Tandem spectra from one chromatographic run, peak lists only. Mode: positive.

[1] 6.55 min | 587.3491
n,M/Z,Abundance
1,81.072,1
2,89.060,2
3,109.105,1
4,133.085,4
5,177.112,2
6,195.122,2
7,263.236,2
8,284.697,1
9,307.263,11
10,308.265,2
11,328.220,1
12,349.184,2
13,437.233,3
14,481.261,2
15,525.282,2
16,533.133,2
17,543.320,3
18,543.652,1
19,558.009,2
20,567.334,2
21,567.833,1
22,569.309,2
23,572.672,1
24,583.854,4
25,584.361,2
26,585.337,2
27,585.674,2
28,587.347,100

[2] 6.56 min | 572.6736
n,M/Z,Abundance
1,81.070,2
2,89.060,7
3,133.087,5
4,137.137,2
5,177.111,2
6,245.228,2
7,284.196,2
8,306.219,2
9,306.715,3
10,307.264,14
11,308.265,5
12,437.239,3
13,449.244,2
14,481.260,2
15,525.283,2
16,528.649,2
17,533.960,1
18,556.826,3
19,569.312,4
20,570.669,2
21,571.002,3
22,572.672,100

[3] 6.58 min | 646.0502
n,M/Z,Abundance
1,89.061,7
2,133.086,5
3,151.147,2
4,177.114,2
5,284.192,2
6,307.262,13
7,308.267,2
8,431.209,2
9,443.198,2
10,481.265,2
11,569.318,3
12,602.019,12
13,602.352,6
14,602.694,5
15,603.022,3
16,625.337,2
17,639.703,2
18,644.015,6
19,644.382,6
20,646.047,100

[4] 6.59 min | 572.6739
n,M/Z,Abundance
1,81.071,4
2,89.060,7
3,133.088,9
4,306.207,5
5,307.264,16
6,371.164,12
7,556.588,5
8,570.352,8
9,570.656,7
10,572.670,100

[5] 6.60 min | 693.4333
n,M/Z,Abundance
1,133.084,1
2,307.264,5
3,371.166,2
4,646.044,1
5,646.382,1
6,690.075,2
7,690.409,4
8,690.748,2
9,691.409,2
10,693.436,100

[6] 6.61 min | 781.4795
n,M/Z,Abundance
1,90.977,2
2,133.086,4
3,307.264,6
4,595.338,2
5,707.068,2
6,715.438,3
7,778.121,2
8,778.461,3
9,778.979,2
10,779.450,6
11,779.956,2
12,781.483,100

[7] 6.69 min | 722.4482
n,M/Z,Abundance
1,95.088,1
2,133.085,1
3,177.113,1
4,307.265,7
5,308.267,1
6,533.125,1
7,656.399,1
8,656.914,1
9,657.412,1
10,665.389,1
11,665.893,1
12,719.438,1
13,719.923,1
14,722.442,100

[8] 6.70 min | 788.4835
n,M/Z,Abundance
1,722.445,28
2,722.939,14
3,723.454,10
4,788.480,100

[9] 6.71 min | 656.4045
n,M/Z,Abundance
1,89.060,1
2,133.086,1
3,177.112,1
4,307.263,5
5,308.266,1
6,590.366,1
7,590.867,1
8,653.395,1
9,653.900,1
10,656.402,100

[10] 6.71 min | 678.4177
n,M/Z,Abundance
1,89.060,1
2,133.085,1
3,177.112,1
4,307.263,5
5,308.267,2
6,343.224,1
7,612.380,5
8,612.879,2
9,613.384,1
10,621.363,1
11,675.403,1
12,675.913,1
13,676.412,1
14,678.416,100

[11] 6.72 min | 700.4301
n,M/Z,Abundance
1,89.060,1
2,128.952,1
3,226.953,3
4,307.264,5
5,308.266,2
6,343.224,3
7,371.174,1
8,527.264,1
9,546.327,1
10,568.855,1
11,612.381,1
12,634.388,14
13,634.891,7
14,635.395,3
15,635.895,1
16,643.872,1
17,644.016,1
18,698.432,1
19,700.428,100

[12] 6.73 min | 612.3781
n,M/Z,Abundance
1,133.086,1
2,144.076,1
3,307.263,5
4,308.267,1
5,546.337,1
6,546.837,1
7,555.326,1
8,609.369,1
9,609.870,1
10,612.377,100

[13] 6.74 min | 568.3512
n,M/Z,Abundance
1,89.059,1
2,95.086,1
3,133.087,1
4,177.110,1
5,307.264,5
6,308.266,1
7,502.310,1
8,511.298,1
9,511.796,1
10,565.342,1
11,568.351,100

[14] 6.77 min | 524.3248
n,M/Z,Abundance
1,67.055,1
2,79.056,1
3,81.070,1
4,89.061,2
5,95.086,1
6,105.035,1
7,109.104,1
8,119.090,1
9,133.088,2
10,135.115,1
11,140.066,1
12,151.094,1
13,177.109,1
14,194.934,1
15,207.054,1
16,263.237,2
17,307.262,9
18,308.270,3
19,393.208,1
20,409.295,1
21,503.964,1
22,522.316,2
23,524.324,100

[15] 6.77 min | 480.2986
n,M/Z,Abundance
1,95.085,15
2,123.117,7
3,128.951,9
4,307.262,25
5,308.266,9
6,309.266,8
7,477.286,10
8,480.298,100

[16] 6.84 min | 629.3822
n,M/Z,Abundance
1,133.085,1
2,221.141,1
3,227.201,11
4,228.204,2
5,529.294,1
6,563.345,1
7,629.380,100

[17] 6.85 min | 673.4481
n,M/Z,Abundance
1,200.948,1
2,227.200,3
3,228.202,1
4,262.929,1
5,497.341,1
6,607.369,5
7,607.868,3
8,608.367,2
9,629.880,1
10,671.403,1
11,673.449,100

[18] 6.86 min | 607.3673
n,M/Z,Abundance
1,89.060,1
2,133.088,1
3,200.950,1
4,227.200,8
5,228.204,2
6,307.262,2
7,541.326,7
8,541.827,5
9,542.330,2
10,607.366,100

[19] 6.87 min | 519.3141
n,M/Z,Abundance
1,89.060,1
2,133.085,1
3,227.200,14
4,228.204,2
5,519.313,100

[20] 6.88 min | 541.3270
n,M/Z,Abundance
1,227.200,10
2,228.204,2
3,475.286,3
4,475.788,1
5,476.291,1
6,538.318,1
7,541.327,100

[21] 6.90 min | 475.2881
n,M/Z,Abundance
1,89.060,2
2,95.086,1
3,133.085,2
4,218.098,1
5,227.201,38
6,228.203,7
7,229.206,1
8,472.279,1
9,472.784,1
10,473.345,1
11,475.288,100

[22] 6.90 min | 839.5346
n,M/Z,Abundance
1,227.200,1
2,839.535,100

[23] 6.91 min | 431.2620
n,M/Z,Abundance
1,89.060,8
2,95.086,2
3,133.085,3
4,161.063,2
5,174.072,5
6,196.085,4
7,218.097,2
8,227.201,100
9,228.204,17
10,233.069,2
11,240.112,2
12,277.095,2
13,428.254,4
14,428.754,5
15,431.262,42

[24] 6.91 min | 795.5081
n,M/Z,Abundance
1,795.509,100
2,795.886,1

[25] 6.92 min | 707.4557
n,M/Z,Abundance
1,707.457,100
2,707.812,2
3,707.904,1

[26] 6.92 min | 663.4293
n,M/Z,Abundance
1,463.252,1
2,663.430,100

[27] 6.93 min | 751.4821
n,M/Z,Abundance
1,751.483,100
2,751.849,1

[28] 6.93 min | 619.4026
n,M/Z,Abundance
1,419.225,1
2,619.405,100

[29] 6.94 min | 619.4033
n,M/Z,Abundance
1,419.226,1
2,619.404,100

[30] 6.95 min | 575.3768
n,M/Z,Abundance
1,375.199,1
2,575.378,100

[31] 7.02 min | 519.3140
n,M/Z,Abundance
1,227.200,7
2,385.177,8
3,393.206,4
4,481.264,6
5,482.267,4
6,487.325,3
7,517.334,12
8,519.314,100

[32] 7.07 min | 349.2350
n,M/Z,Abundance
1,349.182,17
2,349.235,100

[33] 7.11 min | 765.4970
n,M/Z,Abundance
1,128.954,2
2,137.133,2
3,158.963,2
4,226.953,4
5,288.922,2
6,307.266,6
7,765.499,100

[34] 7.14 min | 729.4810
n,M/Z,Abundance
1,133.084,2
2,158.965,2
3,226.953,2
4,664.425,2
5,708.759,2
6,727.438,2
7,727.933,2
8,729.476,100

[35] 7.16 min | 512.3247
n,M/Z,Abundance
1,89.059,2
2,124.936,3
3,128.952,5
4,227.202,6
5,287.066,6
6,349.020,3
7,512.325,100

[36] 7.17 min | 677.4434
n,M/Z,Abundance
1,200.950,11
2,216.920,3
3,307.264,5
4,648.123,3
5,658.380,3
6,658.626,4
7,675.408,11
8,675.457,4
9,677.445,100

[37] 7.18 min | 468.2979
n,M/Z,Abundance
1,80.949,3
2,133.099,2
3,465.293,3
4,468.297,100

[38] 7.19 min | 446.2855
n,M/Z,Abundance
1,443.298,10
2,444.310,3
3,446.285,100

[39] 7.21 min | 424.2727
n,M/Z,Abundance
1,133.085,14
2,142.935,23
3,324.330,18
4,424.271,100

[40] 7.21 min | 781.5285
n,M/Z,Abundance
1,216.924,1
2,738.098,1
3,738.426,1
4,738.770,1
5,739.102,1
6,781.528,100

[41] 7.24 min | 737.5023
n,M/Z,Abundance
1,200.951,2
2,216.921,2
3,226.949,1
4,307.266,3
5,308.266,2
6,533.124,2
7,605.422,1
8,694.073,5
9,694.409,5
10,694.748,3
11,695.076,1
12,734.443,1
13,737.501,100

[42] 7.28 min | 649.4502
n,M/Z,Abundance
1,133.085,5
2,174.950,4
3,307.265,3
4,606.349,4
5,612.373,4
6,612.877,4
7,613.377,4
8,624.028,3
9,646.368,3
10,647.367,3
11,649.451,100

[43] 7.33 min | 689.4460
n,M/Z,Abundance
1,200.952,3
2,216.923,7
3,226.952,6
4,308.265,3
5,352.897,3
6,664.724,7
7,665.059,7
8,665.720,5
9,687.436,14
10,689.446,100

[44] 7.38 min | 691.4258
n,M/Z,Abundance
1,90.976,5
2,133.085,4
3,200.950,3
4,216.921,3
5,218.913,3
6,226.949,7
7,352.896,3
8,665.399,4
9,669.397,6
10,669.744,8
11,670.058,4
12,670.392,3
13,688.426,3
14,689.444,64
15,691.424,100

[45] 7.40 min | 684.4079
n,M/Z,Abundance
1,158.966,4
2,216.925,5
3,218.917,4
4,226.954,6
5,227.200,4
6,307.266,4
7,596.024,3
8,640.049,14
9,640.381,6
10,640.715,7
11,647.409,3
12,682.405,4
13,684.406,100

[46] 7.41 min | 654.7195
n,M/Z,Abundance
1,90.976,2
2,133.086,3
3,200.954,3
4,225.147,2
5,307.270,5
6,308.265,2
7,610.692,6
8,611.023,4
9,611.361,4
10,611.696,3
11,651.423,2
12,651.915,6
13,652.414,4
14,654.722,100

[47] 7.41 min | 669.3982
n,M/Z,Abundance
1,80.949,3
2,87.047,2
3,128.952,3
4,200.954,5
5,307.262,8
6,533.125,2
7,621.694,3
8,622.025,2
9,625.368,8
10,625.704,14
11,626.043,4
12,666.853,3
13,667.375,3
14,669.396,100

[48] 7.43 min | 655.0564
n,M/Z,Abundance
1,177.111,2
2,307.263,6
3,308.267,2
4,589.395,2
5,610.691,14
6,611.026,10
7,611.362,3
8,611.702,4
9,624.381,4
10,624.887,2
11,640.061,2
12,653.054,4
13,655.055,100

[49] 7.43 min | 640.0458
n,M/Z,Abundance
1,133.085,2
2,177.113,3
3,226.950,2
4,227.197,1
5,228.209,1
6,307.262,3
7,308.265,2
8,437.233,1
9,586.869,2
10,596.021,9
11,596.360,8
12,596.695,3
13,597.026,2
14,602.867,2
15,603.376,1
16,607.394,2
17,625.706,1
18,636.703,2
19,636.867,2
20,637.115,2
21,640.045,100

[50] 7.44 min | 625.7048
n,M/Z,Abundance
1,125.989,2
2,245.937,2
3,269.937,2
4,289.945,3
5,291.937,2
6,307.262,3
7,311.948,2
8,331.954,4
9,351.959,3
10,393.972,6
11,413.977,5
12,414.974,2
13,415.973,3
14,455.986,4
15,475.995,4
16,476.997,3
17,477.990,9
18,478.990,3
19,540.007,20
20,541.007,10
21,558.015,6
22,559.023,4
23,581.345,3
24,622.029,100
25,623.031,83
26,624.031,18
27,625.705,60

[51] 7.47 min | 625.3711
n,M/Z,Abundance
1,393.970,4
2,455.989,3
3,475.994,3
4,477.988,6
5,540.006,15
6,541.011,2
7,558.019,4
8,581.675,2
9,622.029,100
10,623.032,26
11,625.370,9

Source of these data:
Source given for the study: Marine Sediment
Acquired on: impact
Extract: 50% methanol
Method: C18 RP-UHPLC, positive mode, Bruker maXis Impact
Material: marine reef sediment
Title: SEED Sediment Samples Dec 2018
